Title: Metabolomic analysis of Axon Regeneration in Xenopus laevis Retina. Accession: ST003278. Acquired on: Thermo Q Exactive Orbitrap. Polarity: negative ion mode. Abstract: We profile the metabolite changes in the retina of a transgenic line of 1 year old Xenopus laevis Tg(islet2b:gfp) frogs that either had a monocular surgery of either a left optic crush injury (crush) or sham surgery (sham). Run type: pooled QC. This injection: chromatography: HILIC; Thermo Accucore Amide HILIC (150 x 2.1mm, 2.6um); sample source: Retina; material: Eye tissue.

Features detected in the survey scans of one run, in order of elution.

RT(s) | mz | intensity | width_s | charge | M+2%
870 | 164.8384 | 1.7e4 | 4 | - | -
870 | 415.6468 | 1.6e4 | 12 | - | -
870 | 197.8125 | 1.5e4 | 4 | - | -
870 | 125.8979 | 1.5e4 | 4 | - | -
870 | 186.1029 | 1.5e4 | 7 | - | -
870 | 445.6751 | 1.4e4 | 5 | - | -
870 | 223.8490 | 1.3e4 | 4 | - | -
870 | 471.7092 | 1.3e4 | 5 | - | -
870 | 163.8383 | 1.3e4 | 4 | - | -
870 | 158.8457 | 1.0e4 | 5 | - | -
870 | 140.9117 | 9.2e3 | 4 | - | -
870 | 167.9308 | 8.8e3 | 4 | - | -
870 | 142.9087 | 8.6e3 | 4 | - | -
870 | 173.0839 | 8.4e3 | 5 | - | -
870 | 409.6557 | 8.2e3 | 12 | - | -
870 | 170.9433 | 7.8e3 | 4 | - | -
870 | 253.8266 | 7.7e3 | 4 | - | -
870 | 417.6438 | 6.9e3 | 10 | - | -
870 | 195.8151 | 6.9e3 | 8 | - | -
870 | 166.8340 | 6.8e3 | 4 | - | -
870 | 416.6082 | 6.8e3 | 10 | - | -
870 | 418.6053 | 6.7e3 | 12 | - | -
870 | 138.8590 | 6.7e3 | 5 | - | -
870 | 177.8440 | 6.7e3 | 5 | - | -
870 | 127.8962 | 6.5e3 | 4 | - | -
870 | 121.9428 | 6.4e3 | 4 | - | -
870 | 473.7062 | 6.4e3 | 5 | - | -
870 | 316.9478 | 6.3e3 | 4 | - | -
870 | 169.8731 | 6.2e3 | 12 | - | -
870 | 187.8602 | 6.0e3 | 16 | - | -
870 | 189.8574 | 6.0e3 | 4 | - | -
870 | 182.0218 | 6.0e3 | 7 | - | -
870 | 311.1687 | 5.8e3 | 4 | - | -
870 | 465.7184 | 5.6e3 | 6 | - | -
870 | 221.8001 | 5.6e3 | 5 | - | -
870 | 197.8137 | 5.6e3 | 6 | - | -
870 | 256.8218 | 5.5e3 | 5 | - | -
870 | 150.8856 | 5.4e3 | 5 | - | -
870 | 330.9636 | 5.4e3 | 6 | - | -
870 | 166.8322 | 5.2e3 | 5 | - | -
870 | 104.9526 | 5.1e3 | 7 | - | -
870 | 108.9007 | 4.9e3 | 4 | - | -
871 | 92.9267 | 1.0e4 | 6 | - | -
872 | 162.8390 | 4.5e4 | 4 | - | -
872 | 164.8358 | 1.6e4 | 4 | - | -
873 | 135.8936 | 6.8e3 | 9 | - | -
876 | 82.9528 | 9.0e4 | 12 | - | -
876 | 152.8856 | 1.1e4 | 14 | - | -
876 | 151.8887 | 5.0e3 | 5 | - | -
877 | 144.9224 | 7.0e4 | 5 | - | -
877 | 80.9735 | 4.8e4 | 6 | 1 | -
877 | 214.1344 | 1.9e4 | 14 | - | -
877 | 169.8626 | 1.8e4 | 5 | - | -
877 | 186.1029 | 1.7e4 | 6 | - | -
877 | 179.8915 | 1.4e4 | 5 | - | -
877 | 155.8646 | 1.3e4 | 6 | - | -
877 | 171.8596 | 1.2e4 | 5 | - | -
877 | 132.9223 | 6.2e3 | 6 | - | -
878 | 307.9899 | 7.5e3 | 6 | - | -
878 | 132.8990 | 6.3e3 | 7 | - | -
880 | 82.9528 | 9.3e4 | 5 | - | -
880 | 164.8355 | 1.4e4 | 5 | - | -
882 | 80.9735 | 6.7e4 | 6 | - | -
883 | 160.8410 | 6.3e4 | 7 | - | -
883 | 134.8638 | 5.4e4 | 9 | - | -
883 | 155.8732 | 2.1e4 | 6 | - | -
883 | 157.8716 | 8.1e3 | 7 | - | -
883 | 132.9222 | 8.0e3 | 4 | - | -
883 | 162.8413 | 5.4e3 | 6 | - | -
883 | 164.8384 | 5.2e3 | 4 | - | -
884 | 198.8077 | 3.6e4 | 5 | - | -
884 | 105.9592 | 1.4e4 | 7 | - | -
884 | 164.8357 | 1.3e4 | 4 | - | -
885 | 186.1029 | 2.7e4 | 7 | - | -
885 | 189.9203 | 1.8e4 | 4 | - | -
885 | 152.8855 | 1.5e4 | 7 | - | -
885 | 197.8022 | 1.3e4 | 12 | - | -
885 | 156.0556 | 4.6e3 | 16 | - | -
886 | 162.8381 | 6.0e4 | 9 | - | -
886 | 84.9498 | 4.8e4 | 16 | - | -
886 | 116.9273 | 3.3e4 | 9 | - | -
886 | 107.9926 | 2.4e4 | 5 | - | -
886 | 92.9267 | 2.2e4 | 5 | - | -
886 | 119.0338 | 2.2e4 | 5 | - | -
886 | 102.9556 | 2.0e4 | 4 | - | -
886 | 94.9238 | 1.4e4 | 4 | - | -
886 | 94.9892 | 1.3e4 | 5 | - | -
886 | 129.9747 | 1.1e4 | 6 | - | -
886 | 179.8410 | 4.6e3 | 10 | - | -
889 | 94.0034 | 7.5e3 | 13 | - | -
889 | 409.6558 | 7.3e3 | 16 | - | -
889 | 91.0007 | 5.5e3 | 7 | - | -
889 | 418.6052 | 5.1e3 | 17 | - | -
890 | 137.8906 | 5.1e3 | 3 | - | -
892 | 221.8520 | 5.8e4 | 7 | - | -
892 | 127.0001 | 2.5e4 | 6 | - | -
892 | 209.8332 | 2.0e4 | 7 | - | -
892 | 145.9225 | 1.7e4 | 4 | - | -
892 | 177.8440 | 1.2e4 | 7 | - | -
892 | 170.9433 | 9.0e3 | 5 | - | -
892 | 142.9087 | 8.7e3 | 7 | - | -
892 | 121.9429 | 7.5e3 | 6 | - | -
892 | 157.8715 | 7.2e3 | 8 | - | -
892 | 422.2301 | 6.6e3 | 14 | - | -
892 | 166.9147 | 5.6e3 | 10 | - | -
892 | 278.0730 | 5.2e3 | 8 | - | -
892 | 238.9314 | 5.1e3 | 8 | - | -
892 | 108.9007 | 4.9e3 | 10 | - | -
892 | 118.9296 | 4.7e3 | 6 | - | -
893 | 162.8381 | 9.5e4 | 7 | - | -
893 | 160.8410 | 9.2e4 | 8 | - | -
893 | 105.0181 | 9.0e4 | 4 | 1 | -
893 | 134.8648 | 7.5e4 | 6 | - | -
893 | 257.8191 | 7.0e4 | 6 | - | -
893 | 150.8885 | 5.9e4 | 13 | - | -
893 | 207.8362 | 5.6e4 | 7 | - | -
893 | 219.8549 | 5.5e4 | 6 | - | -
893 | 136.8620 | 5.4e4 | 6 | - | -
893 | 123.9009 | 4.5e4 | 5 | - | -
893 | 439.6841 | 4.1e4 | 8 | 1 | 109
893 | 179.8915 | 3.5e4 | 6 | - | -
893 | 180.9723 | 3.3e4 | 6 | - | -
893 | 164.8352 | 3.0e4 | 8 | - | -
893 | 119.0338 | 2.9e4 | 4 | - | -
893 | 92.0057 | 2.8e4 | 6 | - | -
893 | 129.9747 | 2.7e4 | 5 | - | -
893 | 146.9649 | 2.7e4 | 5 | - | -
893 | 443.6782 | 2.4e4 | 15 | - | -
893 | 91.0023 | 2.3e4 | 3 | - | -
893 | 119.9458 | 2.2e4 | 6 | - | -
893 | 437.6873 | 2.0e4 | 7 | - | -
893 | 128.9585 | 2.0e4 | 5 | - | -
893 | 102.9555 | 2.0e4 | 4 | - | -
893 | 223.8491 | 1.9e4 | 6 | - | -
893 | 136.8608 | 1.9e4 | 6 | - | -
893 | 152.8856 | 1.8e4 | 10 | - | -
893 | 105.9592 | 1.8e4 | 14 | - | -
893 | 248.9603 | 1.6e4 | 5 | - | -
893 | 181.8885 | 1.2e4 | 8 | - | -
893 | 467.7154 | 1.1e4 | 8 | - | -
893 | 445.6753 | 1.1e4 | 9 | - | -
893 | 172.0830 | 1.0e4 | 8 | - | -
893 | 167.9309 | 9.8e3 | 7 | - | -
893 | 199.7994 | 9.7e3 | 7 | - | -
893 | 138.8591 | 9.4e3 | 6 | - | -
893 | 471.7094 | 8.6e3 | 6 | - | -
893 | 116.0027 | 8.1e3 | 6 | - | -
893 | 163.8383 | 8.1e3 | 7 | - | -
893 | 156.0555 | 7.7e3 | 6 | - | -
893 | 164.8370 | 5.6e3 | 6 | - | -
893 | 209.9485 | 5.4e3 | 7 | - | -
893 | 280.0700 | 4.9e3 | 7 | - | -
893 | 256.9941 | 4.8e3 | 8 | - | -
894 | 134.8638 | 1.0e5 | 4 | - | -
894 | 255.8220 | 7.3e4 | 7 | - | -
894 | 205.8391 | 5.5e4 | 7 | - | -
894 | 259.8162 | 2.6e4 | 7 | - | -
894 | 161.8413 | 2.4e4 | 7 | - | -
894 | 159.8442 | 2.3e4 | 7 | - | -
894 | 167.8358 | 2.2e4 | 7 | - | -
894 | 125.8991 | 1.8e4 | 6 | - | -
894 | 162.8415 | 1.6e4 | 6 | - | -
894 | 164.8386 | 1.6e4 | 7 | - | -
894 | 135.9699 | 1.4e4 | 6 | - | -
894 | 469.7124 | 1.4e4 | 7 | - | -
894 | 125.8980 | 1.3e4 | 6 | - | -
894 | 158.8457 | 6.4e3 | 7 | - | -
894 | 157.8618 | 5.9e3 | 6 | - | -
894 | 166.8341 | 5.7e3 | 9 | - | -
894 | 166.8357 | 5.6e3 | 5 | - | -
894 | 157.8701 | 5.6e3 | 5 | - | -
894 | 170.8628 | 5.6e3 | 7 | - | -
894 | 197.0378 | 4.8e3 | 6 | - | -
894 | 154.8678 | 4.6e3 | 7 | - | -
895 | 136.8906 | 9.8e4 | 8 | - | -
895 | 115.9195 | 6.8e4 | 7 | - | -
895 | 186.1029 | 4.6e4 | 8 | - | -
895 | 153.8676 | 3.8e4 | 7 | - | -
895 | 135.8937 | 3.0e4 | 6 | 1 | 37
895 | 155.8647 | 2.5e4 | 7 | - | -
895 | 236.0956 | 1.8e4 | 8 | - | -
895 | 220.8138 | 1.6e4 | 7 | - | -
895 | 132.8991 | 1.5e4 | 8 | - | -
895 | 218.8167 | 1.4e4 | 8 | - | -
895 | 195.8054 | 1.3e4 | 17 | - | -
895 | 195.8159 | 1.2e4 | 6 | - | -
895 | 182.0218 | 7.2e3 | 7 | - | -
895 | 127.8962 | 5.7e3 | 12 | - | -
895 | 117.9998 | 5.6e3 | 7 | - | -
895 | 195.8173 | 5.1e3 | 4 | - | -
896 | 214.1345 | 5.4e4 | 7 | - | -
896 | 158.9901 | 4.1e4 | 34 | 1 | -
896 | 145.9226 | 2.3e4 | 6 | - | -
896 | 99.9245 | 1.8e4 | 10 | - | -
896 | 309.9870 | 7.9e3 | 5 | - | -
896 | 173.0935 | 4.7e3 | 7 | - | -
